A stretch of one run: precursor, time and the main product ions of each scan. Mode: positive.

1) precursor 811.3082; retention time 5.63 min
104.006:4 211.004:4 211.036:4 335.073:4 410.164:4 422.490:3 425.139:100 425.200:4 426.138:30 427.136:12 428.135:4 541.796:4 648.740:4 658.273:4

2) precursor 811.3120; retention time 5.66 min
147.059:3 184.070:4 333.137:3 363.734:4 409.163:4 415.220:3 425.138:100 426.141:28 427.139:13 428.149:4 468.023:3 579.056:3 580.162:3 737.101:3

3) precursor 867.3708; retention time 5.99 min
403.184:3 419.081:3 437.192:4 438.198:4 453.170:100 453.255:3 454.174:39 454.244:4 455.168:12 455.262:3 456.171:4 603.531:3 773.770:3 785.069:3

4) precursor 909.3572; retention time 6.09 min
307.093:5 437.194:100 438.201:33 439.197:5 453.156:5 472.170:4 490.141:6 491.131:11 492.134:11 493.128:6 495.159:18 496.157:7 497.164:7 499.163:34

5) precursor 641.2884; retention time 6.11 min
119.085:19 166.038:17 227.174:15 234.083:15 236.093:11 300.113:100 303.138:10 367.150:45 368.156:11 369.151:16 434.187:33 434.689:27 435.190:17 437.203:19

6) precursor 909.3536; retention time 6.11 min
147.067:5 415.208:5 437.195:100 438.198:23 439.201:7 454.177:5 471.172:12 491.138:12 492.135:12 495.152:19 496.161:8 497.137:7 499.165:36 500.169:7

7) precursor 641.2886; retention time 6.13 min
119.084:23 120.082:19 175.040:15 224.145:18 230.139:13 233.076:36 300.112:53 301.112:19 367.151:100 434.185:45 434.692:29 435.190:25 438.204:12 471.166:14

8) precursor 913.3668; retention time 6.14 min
135.077:7 221.125:6 269.069:6 437.195:100 438.199:30 439.206:7 471.178:8 495.149:7 496.148:13 497.142:9 499.164:85 500.169:37 501.172:9 503.173:7

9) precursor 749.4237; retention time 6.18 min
95.083:8 115.075:9 138.060:9 167.144:9 279.172:8 336.225:13 337.296:8 405.046:8 432.088:9 437.195:100 438.196:26 439.203:10 605.549:11 747.271:10

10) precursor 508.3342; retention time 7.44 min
83.045:57 163.149:76 177.016:52 182.066:55 195.129:58 227.128:71 242.283:50 258.921:61 343.970:64 363.215:84 382.201:60 475.380:77 493.223:58 508.333:100

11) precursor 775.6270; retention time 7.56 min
79.898:10 98.981:8 133.102:7 150.133:8 159.139:9 184.074:100 185.080:12 198.230:10 206.061:9 266.249:8 267.152:8 309.285:8 591.522:9 604.539:8

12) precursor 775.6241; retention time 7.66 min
64.005:8 123.116:7 124.999:9 150.895:10 184.073:100 185.078:21 313.237:8 339.300:11 448.867:7 468.101:7 605.552:8 606.550:8 773.577:8 775.622:8

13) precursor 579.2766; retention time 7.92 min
149.040:9 151.115:8 151.849:9 185.077:8 247.243:10 269.231:8 335.189:8 387.208:10 440.428:9 445.197:11 468.341:9 561.259:10 562.274:8 579.273:100

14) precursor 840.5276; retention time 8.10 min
102.065:14 137.127:12 184.073:100 185.078:19 577.516:35 579.529:36 580.537:17 599.520:13 724.488:14 781.613:14 782.558:20 782.649:12 838.686:15 840.516:14

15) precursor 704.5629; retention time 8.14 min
95.088:15 97.025:17 97.098:26 101.071:13 123.116:12 138.053:27 184.073:100 184.113:13 359.063:13 456.526:13 564.548:19 565.549:20 593.524:13 672.414:14

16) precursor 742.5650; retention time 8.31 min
164.007:9 184.073:100 265.254:13 267.266:10 337.282:9 341.297:9 421.289:9 538.534:12 603.531:62 604.546:30 605.554:84 606.552:16 683.495:9 740.528:8

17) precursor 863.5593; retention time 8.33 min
184.072:54 217.143:22 283.018:30 339.285:18 603.535:100 604.542:20 605.549:94 606.550:45 607.551:29 660.615:18 675.617:39 676.633:17 782.549:17 861.505:18

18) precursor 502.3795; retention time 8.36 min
86.867:26 129.053:25 176.941:24 181.080:25 184.075:29 191.016:26 235.852:27 251.045:23 270.181:29 325.231:31 331.215:28 349.335:23 370.398:23 502.379:100

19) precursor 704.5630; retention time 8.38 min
75.908:15 95.082:12 109.102:13 182.796:13 184.073:100 185.075:13 212.038:13 230.142:13 315.065:13 563.535:27 563.655:13 565.544:17 605.552:23 649.513:13

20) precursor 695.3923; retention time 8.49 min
109.099:12 127.139:11 184.073:23 229.155:11 253.072:13 264.100:18 292.307:11 309.198:15 339.286:13 378.314:13 534.335:13 551.515:17 630.586:15 695.390:100

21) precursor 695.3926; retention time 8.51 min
106.072:13 124.934:13 128.956:12 174.139:11 184.074:14 185.074:13 216.921:11 264.268:13 325.270:12 333.223:11 552.534:11 577.545:12 636.359:11 695.391:100

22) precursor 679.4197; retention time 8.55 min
101.073:5 123.116:5 184.073:12 220.177:5 267.128:7 268.127:9 324.188:5 325.267:6 364.766:6 468.325:5 543.161:5 551.333:5 675.465:6 679.421:100

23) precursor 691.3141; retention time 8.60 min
123.043:4 176.062:3 184.073:23 185.073:6 241.105:3 274.018:4 370.198:5 419.231:3 425.690:4 561.374:4 614.279:5 670.352:5 672.326:4 691.314:100

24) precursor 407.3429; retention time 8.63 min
86.094:11 95.075:7 109.096:5 121.062:7 124.999:9 153.020:5 184.072:11 251.153:5 264.271:6 278.100:6 290.223:6 335.651:7 405.230:5 407.340:100

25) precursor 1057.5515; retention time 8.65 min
171.068:7 172.094:5 227.129:15 282.297:8 340.263:7 378.059:6 416.298:5 420.013:6 421.028:5 421.256:100 422.261:26 423.269:13 425.311:7 638.305:11

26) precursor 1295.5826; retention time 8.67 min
523.009:6 581.248:6 622.014:6 637.304:24 638.306:38 639.304:14 640.316:9 654.329:20 659.286:100 660.292:52 661.299:6 700.324:8 760.585:7 1295.587:8

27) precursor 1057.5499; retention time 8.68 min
126.067:19 161.045:14 243.854:20 339.249:14 339.292:14 417.300:20 418.190:14 418.299:18 419.314:16 419.375:17 421.257:100 422.268:22 783.616:15 852.683:15

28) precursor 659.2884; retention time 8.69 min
80.061:8 135.119:9 146.094:10 173.097:8 186.074:14 187.075:8 264.276:20 375.062:9 582.244:20 583.246:25 590.545:8 639.311:12 640.319:10 659.288:100

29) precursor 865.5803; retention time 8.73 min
56.971:15 109.097:21 184.074:47 283.022:18 603.536:52 604.536:16 605.546:100 605.658:15 606.553:48 607.561:20 659.592:25 808.573:20 811.596:18 862.657:15

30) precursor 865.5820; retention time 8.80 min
184.074:48 215.819:15 265.268:16 283.011:23 294.149:15 553.266:15 603.531:91 604.546:32 605.549:100 606.552:52 676.624:16 742.565:15 782.562:25 808.589:17

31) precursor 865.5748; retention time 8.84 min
132.013:12 135.128:16 184.073:55 214.099:13 228.111:14 267.266:13 283.017:13 437.439:14 603.534:57 604.537:23 605.552:100 606.554:56 724.500:25 811.607:17

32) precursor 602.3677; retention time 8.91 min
228.137:20 229.146:15 246.145:19 247.137:14 274.142:17 290.101:14 292.156:59 293.157:16 310.174:14 366.223:16 482.325:21 542.346:36 543.358:24 602.368:100

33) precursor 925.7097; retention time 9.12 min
103.116:18 146.985:21 337.276:29 360.145:18 492.368:19 602.528:24 723.505:23 781.619:30 782.570:44 856.497:21 907.912:19 922.010:100 923.022:40 925.705:22

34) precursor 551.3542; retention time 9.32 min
115.079:10 151.073:10 155.030:10 215.080:10 264.267:58 311.117:10 411.384:19 412.385:11 433.245:11 491.336:11 517.526:10 534.523:11 549.338:100 551.354:61

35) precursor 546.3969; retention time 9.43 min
135.082:20 139.074:43 139.101:17 161.057:28 167.070:36 179.070:17 183.064:26 185.079:30 207.066:48 225.075:100 226.078:16 237.109:19 281.142:23 377.198:16

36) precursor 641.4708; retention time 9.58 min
205.091:19 234.148:60 256.130:16 256.169:15 262.141:19 274.147:21 280.154:62 283.114:25 320.151:100 322.165:16 349.222:19 376.211:17 472.271:16 584.402:18

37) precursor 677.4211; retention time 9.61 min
121.104:10 309.214:11 495.269:15 505.279:14 551.324:19 565.295:14 576.976:9 603.344:10 607.399:18 617.400:23 618.407:13 663.448:17 674.686:12 677.422:100

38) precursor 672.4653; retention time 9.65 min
157.124:23 207.104:28 213.094:23 233.084:33 235.099:37 261.079:35 262.110:24 279.087:100 282.275:40 297.099:81 353.161:42 477.306:27 559.339:30 670.434:29

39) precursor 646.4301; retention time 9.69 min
205.078:20 223.099:29 251.084:16 262.135:18 264.268:23 280.155:42 281.160:22 474.282:25 526.391:18 585.397:17 586.414:49 587.405:25 644.410:19 646.428:100

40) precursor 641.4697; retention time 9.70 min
101.071:24 205.080:26 211.065:22 232.132:25 234.145:38 244.134:21 262.145:58 278.139:30 279.138:24 280.155:100 298.169:25 320.151:25 410.288:22 477.318:72

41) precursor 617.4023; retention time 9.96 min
133.061:13 167.033:13 177.110:13 207.825:12 253.094:12 263.076:13 350.165:14 355.160:13 469.297:13 491.331:14 504.535:13 505.278:20 573.415:16 617.404:100

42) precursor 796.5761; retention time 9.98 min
146.979:31 184.071:100 221.119:12 495.407:17 607.561:19 613.508:16 614.525:12 625.532:13 653.550:22 655.565:13 658.590:13 659.606:17 725.544:14 726.553:13

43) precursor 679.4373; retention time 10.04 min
188.082:17 221.081:17 229.148:16 233.084:25 239.093:19 255.980:15 279.086:19 552.329:22 565.291:20 577.451:19 607.392:18 617.407:24 677.420:100 679.440:85

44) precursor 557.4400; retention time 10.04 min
124.084:10 177.092:7 191.099:7 225.062:8 258.080:8 265.270:7 298.119:7 375.195:7 457.337:7 523.498:11 539.570:9 554.568:13 555.559:8 557.437:100

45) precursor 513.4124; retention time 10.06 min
87.043:6 101.068:6 109.063:5 131.048:4 132.099:4 133.081:4 176.070:6 220.074:4 256.262:8 332.700:4 450.531:5 498.458:4 511.415:5 513.412:100

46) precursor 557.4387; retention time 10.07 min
105.028:12 132.099:11 135.118:11 164.066:12 167.043:14 186.099:13 210.213:13 231.099:12 254.246:12 303.137:12 411.815:13 465.137:12 555.511:17 557.436:100

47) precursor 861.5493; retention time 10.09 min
415.177:100 416.180:34 471.237:84 472.237:41 527.301:83 528.305:37 563.225:32 581.237:56 582.238:21 619.292:23 637.302:31 675.353:31 731.422:22 861.557:18

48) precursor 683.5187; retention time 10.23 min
233.079:8 234.149:8 251.090:53 252.091:7 269.101:100 288.119:7 289.130:6 307.147:7 308.149:23 309.151:12 325.164:17 362.193:8 364.208:10 381.225:8

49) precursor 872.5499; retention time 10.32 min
102.093:16 184.074:58 248.066:15 285.011:17 373.186:17 390.196:27 478.153:18 531.966:15 597.482:16 617.535:20 792.566:17 812.521:18 870.694:17 872.548:100

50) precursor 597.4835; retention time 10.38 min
190.120:24 192.142:15 197.077:16 207.065:24 218.120:15 225.076:100 236.131:13 262.109:12 264.124:95 281.135:17 313.198:13 337.204:21 338.203:13 595.452:23

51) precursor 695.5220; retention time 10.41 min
228.140:6 256.135:11 258.143:8 274.144:20 292.154:14 302.142:14 303.143:12 320.151:100 321.152:14 338.157:6 376.215:7 394.222:10 577.544:6 692.453:6

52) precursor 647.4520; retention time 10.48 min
152.077:8 208.064:7 253.072:12 262.270:7 264.269:11 313.280:8 335.223:7 423.198:10 535.327:23 537.336:8 587.558:7 644.603:6 645.619:7 647.452:100

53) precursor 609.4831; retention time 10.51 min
121.063:50 122.068:13 135.079:16 175.129:12 177.125:24 202.124:12 204.138:98 205.141:29 239.097:13 250.145:12 276.124:100 277.129:38 294.129:21 327.338:15

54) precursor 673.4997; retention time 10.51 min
107.970:20 111.042:18 124.086:19 137.097:22 139.087:18 160.033:18 221.083:18 261.171:18 316.195:17 336.231:18 391.248:22 671.443:30 671.474:19 673.497:100

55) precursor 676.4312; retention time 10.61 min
119.089:22 211.062:27 228.046:21 335.205:42 391.248:30 421.261:26 433.254:21 495.438:22 577.509:24 615.499:22 673.500:100 674.499:80 674.671:40 676.432:48

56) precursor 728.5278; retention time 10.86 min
184.070:24 200.177:20 207.100:42 235.095:33 279.087:100 280.093:26 297.099:43 353.162:38 354.164:43 392.216:21 542.493:25 667.490:25 725.558:21 725.780:21

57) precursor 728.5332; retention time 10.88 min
184.074:18 189.099:21 207.106:30 217.088:21 235.094:24 261.074:17 279.086:100 280.093:24 297.101:48 298.098:19 341.300:17 353.162:77 409.231:21 666.479:26

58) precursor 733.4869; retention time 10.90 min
184.073:23 207.101:4 217.088:6 235.095:8 239.093:7 279.087:20 297.097:23 298.101:6 561.341:6 622.378:4 673.469:15 674.468:6 730.520:6 733.487:100

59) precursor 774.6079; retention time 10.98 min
117.093:11 131.092:10 175.101:10 184.072:100 185.073:10 255.129:11 341.303:10 342.314:12 459.706:10 647.426:10 648.560:9 771.612:20 772.617:31 774.611:16

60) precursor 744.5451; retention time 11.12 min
184.074:48 223.094:16 233.083:13 251.093:100 252.101:18 269.105:66 603.536:80 604.536:35 605.551:68 606.554:16 683.512:14 684.505:11 742.522:54 744.538:72

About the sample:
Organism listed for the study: Homo sapiens
Instrument: maXis
Preparation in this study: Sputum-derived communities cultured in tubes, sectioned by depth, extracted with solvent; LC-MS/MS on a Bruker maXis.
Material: sputum culture section
Study: 3D WinCF Tubes
Keywords: cystic fibrosis
